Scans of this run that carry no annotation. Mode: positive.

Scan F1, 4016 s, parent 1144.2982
[236.9805,100]
[238.0052,44]
[239.0243,18]
[267.0043,9]
[281.0407,16]
[311.0490,26]
[312.0886,15]
[326.9937,7]
[341.0659,23]
[355.0997,36]
[356.1035,15]
[357.0760,12]
[372.1054,9]
[385.2151,7]
[429.1256,34]
[430.2854,22]
[431.1128,7]
[459.2130,11]
[503.2233,8]
[536.3425,8]
[608.2259,6]
[609.2478,15]
[682.2333,8]
[683.2836,7]
[799.2068,6]
[893.7399,7]
[1113.2378,23]
[1114.2329,12]

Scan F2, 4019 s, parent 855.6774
[184.0172,13]
[197.0398,4]
[417.4247,5]
[501.4307,7]
[507.5506,6]
[509.3286,5]
[519.4625,6]
[525.5026,4]
[534.4592,6]
[535.5193,12]
[536.5776,10]
[543.4407,4]
[557.9562,5]
[563.3849,5]
[569.5825,4]
[582.5970,7]
[597.4258,5]
[599.5525,9]
[600.5181,6]
[714.7188,100]
[728.6179,10]
[796.5930,13]
[797.6670,76]
[799.7930,4]
[812.7479,5]
[823.7351,6]
[837.7028,35]
[838.7269,65]

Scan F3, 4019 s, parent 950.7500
[267.0645,20]
[543.5509,19]
[547.6239,17]
[577.6060,15]
[617.5879,34]
[618.5609,23]
[623.9543,15]
[646.6028,37]
[647.5673,19]
[649.6635,31]
[650.5401,72]
[651.7809,26]
[653.7217,25]
[665.3955,26]
[666.8553,49]
[667.6767,13]
[668.6307,26]
[669.5841,19]
[693.6189,22]
[694.5631,100]
[707.7736,26]
[784.6732,20]
[853.6094,18]
[875.1133,15]
[894.9486,16]
[918.7268,36]
[932.6595,45]
[933.6412,27]

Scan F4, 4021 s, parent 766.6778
[465.4082,16]
[466.4136,36]
[467.3754,54]
[468.4017,60]
[469.4098,55]
[493.4452,18]
[494.4305,50]
[495.4335,56]
[519.4976,14]
[520.4468,46]
[521.4438,63]
[522.4531,16]
[523.4434,17]
[547.4758,16]
[548.4777,68]
[549.4698,100]
[576.5208,18]
[577.5179,34]
[731.6187,5]
[749.6346,45]

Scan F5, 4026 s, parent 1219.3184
[281.1411,35]
[299.0153,11]
[311.1419,60]
[313.3103,15]
[325.0319,25]
[355.1694,100]
[356.0559,55]
[357.0268,44]
[371.1213,46]
[372.0318,17]
[386.2708,13]
[387.1043,11]
[416.2159,15]
[429.1315,55]
[431.2301,59]
[459.1735,35]
[503.0794,16]
[520.0006,11]
[534.2529,34]
[569.2805,12]
[607.3467,20]
[608.0637,15]
[682.2615,43]
[683.2751,22]
[757.1389,43]
[904.6534,36]
[1170.7621,37]
[1188.5157,14]

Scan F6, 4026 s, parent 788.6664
[183.9929,18]
[269.1655,5]
[287.1863,9]
[467.3670,100]
[468.0255,4]
[515.3638,11]
[521.4640,8]
[543.4075,5]
[571.4714,5]
[599.4730,13]
[771.6322,42]

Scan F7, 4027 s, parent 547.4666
[121.1063,6]
[123.0780,7]
[133.0608,6]
[135.0110,8]
[137.0352,6]
[147.0730,6]
[149.0722,10]
[161.1484,7]
[163.0569,9]
[175.0582,9]
[177.1175,5]
[189.0787,5]
[211.1035,33]
[237.1270,4]
[245.1483,23]
[263.1467,58]
[283.1913,4]
[285.2010,35]
[301.1690,10]
[319.1829,100]
[335.2524,4]
[455.4669,4]
[473.4415,11]
[547.4622,57]

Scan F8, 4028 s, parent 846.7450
[100.1114,16]
[184.0719,100]
[185.0755,16]
[186.0765,6]

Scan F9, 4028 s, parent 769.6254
[467.3992,4]
[487.4455,3]
[489.3820,27]
[490.3550,3]
[513.3785,6]
[515.3948,3]
[519.4263,3]
[541.4249,33]
[542.4333,4]
[547.4978,5]
[569.4412,40]
[570.4408,5]
[597.5017,10]
[628.5350,3]
[769.6323,100]

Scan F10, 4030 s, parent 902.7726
[271.1667,14]
[299.3640,4]
[309.2569,5]
[311.2125,6]
[555.4965,4]
[557.4811,100]
[558.5535,5]
[559.5410,9]
[571.5002,4]
[581.4814,89]
[583.5447,17]
[597.6334,9]
[605.5029,5]
[643.5211,5]
[645.6451,5]
[647.6069,29]
[671.4876,17]
[844.7838,4]
[867.8157,6]
[870.7708,14]
[884.8656,6]
[885.7408,69]
[902.7644,11]

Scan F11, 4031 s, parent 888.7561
[269.2776,4]
[313.2648,15]
[523.4984,15]
[543.4517,48]
[545.5288,12]
[549.5575,32]
[550.4739,7]
[551.4853,100]
[565.4872,6]
[567.5997,14]
[569.4788,6]
[571.5103,5]
[575.5690,7]
[577.5931,9]
[589.5117,7]
[591.4834,7]
[597.6110,21]
[599.5231,9]
[601.5352,7]
[615.5951,31]
[623.5070,40]
[643.5624,5]
[829.7738,10]
[830.5619,22]
[853.7544,20]
[870.7334,20]
[871.7219,96]

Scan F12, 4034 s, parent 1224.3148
[283.0805,54]
[312.3426,41]
[313.1833,52]
[340.9568,28]
[343.0509,42]
[354.9281,100]
[356.0201,24]
[357.2269,84]
[375.0435,28]
[386.2301,45]
[429.2382,62]
[430.0456,46]
[431.0444,68]
[432.1930,50]
[433.1031,41]
[447.1936,27]
[449.1577,45]
[505.2813,37]
[522.1051,30]
[572.3653,34]
[609.2498,26]
[684.3674,35]
[977.9111,47]
[1037.2662,25]
[1074.0311,34]
[1174.0905,45]
[1191.3910,31]
[1206.2183,77]

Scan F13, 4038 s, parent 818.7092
[184.0140,100]
[184.9823,16]
[517.4309,5]
[619.4760,5]
[800.7876,10]
[801.7758,10]

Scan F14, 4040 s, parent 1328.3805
[1278.7136,26]
[1279.3329,100]
[1328.3773,11]

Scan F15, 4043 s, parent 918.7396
[311.2354,6]
[312.2418,5]
[570.5354,6]
[571.5231,23]
[572.5332,52]
[573.5179,47]
[575.5592,8]
[595.4470,5]
[596.4884,9]
[597.5321,19]
[598.5124,34]
[599.5303,38]
[603.5376,7]
[619.5560,16]
[620.5261,8]
[621.5311,17]
[622.5165,8]
[623.5565,12]
[645.5615,6]
[647.5544,8]
[648.5505,6]
[649.5294,10]
[651.6530,5]
[673.5623,5]
[883.7366,9]
[900.7477,8]
[901.7522,100]
[902.6016,4]

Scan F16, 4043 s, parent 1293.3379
[266.9553,11]
[268.2906,19]
[269.0881,17]
[281.1127,35]
[311.1149,25]
[312.1210,33]
[341.0440,17]
[341.8741,10]
[347.0208,14]
[371.2125,18]
[373.2008,26]
[385.2068,22]
[387.1075,13]
[429.1244,100]
[431.3562,11]
[459.2703,17]
[503.1281,14]
[504.0951,36]
[578.2009,13]
[609.2592,19]
[639.2827,21]
[831.6584,11]
[977.3007,11]
[978.1838,19]
[1052.5858,27]
[1053.3901,11]
[1216.0565,18]
[1262.2229,13]

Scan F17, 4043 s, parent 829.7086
[184.0189,100]
[688.7576,7]
[811.7714,28]
[812.7233,25]

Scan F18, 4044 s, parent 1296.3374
[266.9368,27]
[311.1796,61]
[313.1156,42]
[340.9261,28]
[355.1946,50]
[356.1383,100]
[357.1125,36]
[371.0650,47]
[386.1201,97]
[429.0807,42]
[430.1383,27]
[431.1300,41]
[445.2568,51]
[447.2495,59]
[459.2595,35]
[506.0296,33]
[534.2260,26]
[611.1437,35]
[683.1744,35]
[757.4326,45]
[887.2695,41]
[980.4717,95]
[1055.2065,35]
[1085.0963,51]
[1096.2325,27]
[1263.0835,49]
[1264.3068,52]
[1278.5564,31]

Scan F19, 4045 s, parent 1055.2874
[149.0438,77]
[167.0546,28]
[221.0827,92]
[222.0834,14]
[223.0796,15]
[225.0413,70]
[226.0415,10]
[239.0931,53]
[240.0939,11]
[281.0496,45]
[282.0504,16]
[283.0463,11]
[285.0078,36]
[286.0081,11]
[299.0596,94]
[300.0602,32]
[301.0576,21]
[341.0143,24]
[344.9738,17]
[355.0673,100]
[356.0685,35]
[357.0651,34]
[359.0255,58]
[360.0265,26]
[361.0233,22]
[415.0353,23]
[416.0360,15]
[417.0289,14]

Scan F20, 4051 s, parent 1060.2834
[266.9364,13]
[268.9345,18]
[280.9940,28]
[282.0664,19]
[282.9785,40]
[283.9827,16]
[285.0296,16]
[341.0077,13]
[343.0259,17]
[344.0066,13]
[355.0357,51]
[356.0359,49]
[357.0186,100]
[358.0270,66]
[358.9824,42]
[360.0618,14]
[429.0683,18]
[430.0941,16]
[431.0642,38]
[432.0598,30]
[433.0347,31]
[434.0496,12]
[505.0757,32]
[506.0329,32]
[507.0887,30]
[508.0159,10]
[1043.3263,15]
[1060.2906,23]

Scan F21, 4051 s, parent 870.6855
[184.0004,100]
[549.5456,6]
[550.4618,8]
[551.5325,4]
[569.5270,6]
[591.5536,9]
[606.5447,4]
[643.5748,5]
[685.7274,5]
[853.8260,18]

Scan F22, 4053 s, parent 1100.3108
[281.0245,71]
[328.9373,39]
[341.1154,53]
[341.8347,26]
[355.2067,57]
[429.0646,56]
[445.1871,40]
[489.1925,35]
[495.0799,32]
[499.3663,36]
[504.0924,38]
[516.2740,25]
[577.6057,28]
[649.2876,50]
[671.6099,100]
[686.1885,27]
[699.6728,54]
[785.0322,44]
[811.8789,28]
[824.3616,36]
[845.5775,43]
[945.5708,35]
[982.8489,33]
[1040.3203,41]
[1051.3551,65]
[1070.1310,43]
[1082.1664,82]
[1082.7804,34]

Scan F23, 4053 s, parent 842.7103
[184.0065,10]
[496.4515,9]
[497.4597,7]
[522.4610,5]
[523.5486,5]
[543.4705,4]
[545.4519,51]
[547.5643,6]
[571.4934,5]
[576.5251,6]
[577.5159,7]
[599.4995,37]
[807.6713,7]
[825.7239,100]

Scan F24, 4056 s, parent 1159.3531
[223.0621,15]
[225.0414,6]
[237.0775,100]
[238.0783,19]
[239.0741,12]
[311.0970,4]

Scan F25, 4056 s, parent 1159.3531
[237.0382,100]
[238.1083,29]
[239.0919,26]
[267.0985,16]
[281.0908,33]
[311.1052,61]
[312.0629,36]
[355.0382,26]
[357.0744,20]
[371.1064,41]
[385.1345,15]
[429.0744,19]
[430.3667,16]
[506.5199,15]
[507.3594,20]
[508.4015,30]
[509.5860,21]
[510.4804,20]
[533.0729,29]
[535.1307,19]
[607.3236,23]
[608.1881,15]
[609.1851,21]
[682.3040,18]
[683.2435,26]
[1053.2793,19]
[1128.4155,16]
[1142.0133,18]

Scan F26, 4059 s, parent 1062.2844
[268.9979,18]
[270.9670,14]
[280.9966,23]
[282.0821,20]
[283.0444,30]
[283.9832,25]
[285.0880,17]
[343.1288,15]
[345.0394,14]
[355.1516,31]
[356.0308,25]
[357.1404,100]
[358.1481,66]
[358.9880,75]
[360.0422,26]
[361.0618,20]
[430.1371,18]
[431.0823,21]
[432.1382,36]
[433.0989,47]
[434.1157,31]
[505.1820,13]
[506.2469,26]
[507.1934,22]
[508.2065,22]
[509.0345,19]
[1044.1226,15]
[1045.1757,22]

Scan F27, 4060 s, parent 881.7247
[534.3625,9]
[535.5238,6]
[583.4622,6]
[584.4565,21]
[585.5087,7]
[586.5236,14]
[587.6633,4]
[597.4903,6]
[598.5782,10]
[599.5432,6]
[600.5690,8]
[625.4960,5]
[739.7932,6]
[740.7032,37]
[846.6904,12]
[863.6573,14]
[864.7150,100]
[865.5713,5]

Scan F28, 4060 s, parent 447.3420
[85.0435,17]
[99.0354,19]
[141.0091,77]
[149.0328,7]
[288.2792,8]
[289.0589,100]
[307.1193,35]
[429.3124,6]
[431.0128,9]

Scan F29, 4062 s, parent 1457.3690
[312.1082,14]
[503.0928,4]
[504.0974,5]
[824.7063,28]
[855.7217,14]
[897.7122,13]
[1187.0571,11]
[1261.3812,13]
[1405.3171,5]
[1406.9839,18]
[1409.3333,100]
[1421.8275,6]
[1440.5857,28]
[1441.3961,17]

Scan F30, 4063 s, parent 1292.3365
[266.9985,11]
[280.9496,34]
[294.8764,9]
[311.0299,90]
[340.9423,8]
[344.9247,7]
[355.1531,100]
[371.1774,29]
[385.0847,20]
[415.0740,7]
[428.9372,62]
[445.0228,8]
[459.1517,51]
[503.0420,42]
[519.2483,18]
[533.3352,10]
[607.2601,14]
[681.1846,52]
[682.4744,6]
[738.3535,9]
[755.4581,8]
[829.2253,39]
[903.2197,34]
[977.2585,95]
[1063.5582,12]
[1240.7996,16]
[1243.1725,24]
[1259.2643,40]

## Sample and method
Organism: Mus musculus
Strain: C57BL/6J
Method: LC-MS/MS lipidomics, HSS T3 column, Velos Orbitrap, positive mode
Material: lung
Data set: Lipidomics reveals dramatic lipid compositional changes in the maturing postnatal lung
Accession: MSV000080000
